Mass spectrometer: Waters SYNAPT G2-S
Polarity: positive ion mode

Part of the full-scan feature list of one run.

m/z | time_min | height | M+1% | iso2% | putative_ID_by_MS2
852.151 | 20.60 | 4.8e2 | - | - |
523.304 | 20.61 | 1.5e3 | - | - |
454.438 | 20.62 | 5.1e2 | - | - |
363.313 | 20.62 | 6.8e2 | - | - |
425.079 | 20.63 | 5.2e2 | - | - |
862.101 | 20.64 | 5.4e2 | - | - |
467.124 | 20.64 | 5.4e2 | - | - |
425.076 | 20.69 | 6.8e2 | - | - |
551.389 | 20.70 | 5.5e2 | - | - |
838.152 | 20.71 | 1.3e3 | 28 | - |
407.222 | 20.71 | 5.2e2 | - | - |
434.241 | 20.72 | 6.6e2 | - | - |
424.364 | 20.72 | 5.0e2 | - | - |
437.552 | 20.73 | 1.1e3 | - | - |
567.330 | 20.73 | 7.8e2 | - | - |
429.320 | 20.75 | 9.8e2 | - | - |
837.153 | 20.76 | 6.8e3 | - | - |
858.132 | 20.76 | 2.4e3 | 31 | 8 |
874.099 | 20.77 | 8.9e2 | - | - |
588.382 | 20.77 | 5.1e2 | - | - |
437.553 | 20.78 | 1.1e3 | 30 | - |
279.095 | 20.80 | 5.2e2 | - | - |
507.318 | 20.82 | 4.7e2 | - | - |
567.331 | 20.82 | 5.0e2 | - | - |
281.051 | 20.82 | 5.0e2 | - | - |
810.143 | 20.83 | 6.6e2 | - | - |
468.390 | 20.83 | 5.7e2 | 30 | - |
317.198 | 20.83 | 5.2e2 | - | - |
473.344 | 20.83 | 5.1e2 | 34 | - |
836.151 | 20.84 | 2.7e4 | - | - |
768.124 | 20.84 | 1.0e3 | - | - |
244.228 | 20.84 | 5.4e2 | - | - |
519.320 | 20.85 | 5.4e2 | - | - |
611.355 | 20.86 | 4.8e2 | - | - |
839.156 | 20.86 | 8.5e2 | - | - |
450.820 | 20.86 | 6.3e2 | 50 | - |
908.210 | 20.87 | 4.8e2 | - | - |
466.317 | 20.88 | 4.9e2 | 54 | - |
301.286 | 20.89 | 1.1e3 | - | - |
240.233 | 20.89 | 1.2e3 | - | - |
489.412 | 20.89 | 9.6e2 | - | - |
860.135 | 20.91 | 8.9e2 | - | - |
490.413 | 20.91 | 5.0e2 | - | - |
840.175 | 20.93 | 7.0e2 | - | - |
874.110 | 20.94 | 5.2e2 | - | - |
455.256 | 20.96 | 4.9e2 | - | - |
303.211 | 20.97 | 6.8e2 | - | - |
491.328 | 20.97 | 1.2e3 | - | - |
473.329 | 20.97 | 7.5e2 | - | - |
395.265 | 20.98 | 8.5e2 | - | - |
463.248 | 20.98 | 7.2e2 | - | - |
633.389 | 20.99 | 7.3e2 | - | - |
317.199 | 20.99 | 4.9e2 | - | - |
410.291 | 20.99 | 5.5e2 | - | - |
507.323 | 21.00 | 5.6e2 | - | - |
407.221 | 21.00 | 5.3e2 | - | - |
454.439 | 21.01 | 6.2e2 | 37 | - |
837.154 | 21.02 | 1.5e3 | - | - |
858.136 | 21.02 | 8.1e2 | - | - |
551.389 | 21.05 | 4.9e2 | 89 | - |
882.128 | 21.06 | 5.1e2 | - | - |
839.169 | 21.06 | 8.5e3 | - | - |
588.390 | 21.07 | 4.9e2 | - | - |
838.166 | 21.07 | 3.6e4 | - | - | C25H43N7O17P3S+
840.168 | 21.08 | 3.1e3 | 21 | - |
860.148 | 21.08 | 2.8e3 | - | - |
876.113 | 21.10 | 9.1e2 | 46 | 29 |
861.150 | 21.10 | 7.6e2 | - | - |
473.827 | 21.11 | 5.4e2 | 66 | - |
371.103 | 21.11 | 6.4e2 | - | - |
463.246 | 21.11 | 5.9e2 | - | - |
857.140 | 21.11 | 4.9e2 | 62 | - |
438.560 | 21.12 | 1.3e3 | - | - |
395.763 | 21.13 | 5.3e2 | - | - |
434.242 | 21.13 | 5.5e2 | 34 | - |
268.302 | 21.14 | 5.1e2 | - | - |
317.200 | 21.15 | 4.8e2 | 50 | - |
810.133 | 21.15 | 5.0e2 | - | - |
355.071 | 21.16 | 6.4e2 | - | - |
489.410 | 21.17 | 1.3e3 | - | - |
395.262 | 21.20 | 7.3e2 | 24 | - |
425.074 | 21.20 | 6.8e2 | - | - |
861.152 | 21.22 | 5.9e2 | - | - |
425.078 | 21.22 | 6.6e2 | - | - |
463.244 | 21.23 | 5.5e2 | - | - |
371.103 | 21.24 | 5.5e2 | - | - |
837.145 | 21.30 | 5.9e2 | - | - |
425.075 | 21.31 | 7.3e2 | - | - |
840.182 | 21.32 | 5.2e2 | - | - |
372.758 | 21.33 | 5.3e2 | - | - |
478.269 | 21.33 | 5.1e2 | - | - |
381.287 | 21.33 | 1.4e3 | - | - |
425.077 | 21.34 | 6.9e2 | - | - |
876.118 | 21.34 | 5.5e2 | - | - |
284.332 | 21.34 | 1.3e4 | - | - |
433.257 | 21.34 | 5.4e2 | - | - |
851.164 | 21.34 | 5.6e2 | - | - |
837.156 | 21.36 | 5.5e2 | - | - |
309.328 | 21.38 | 8.3e2 | - | - |
913.159 | 21.38 | 5.3e2 | 33 | - |
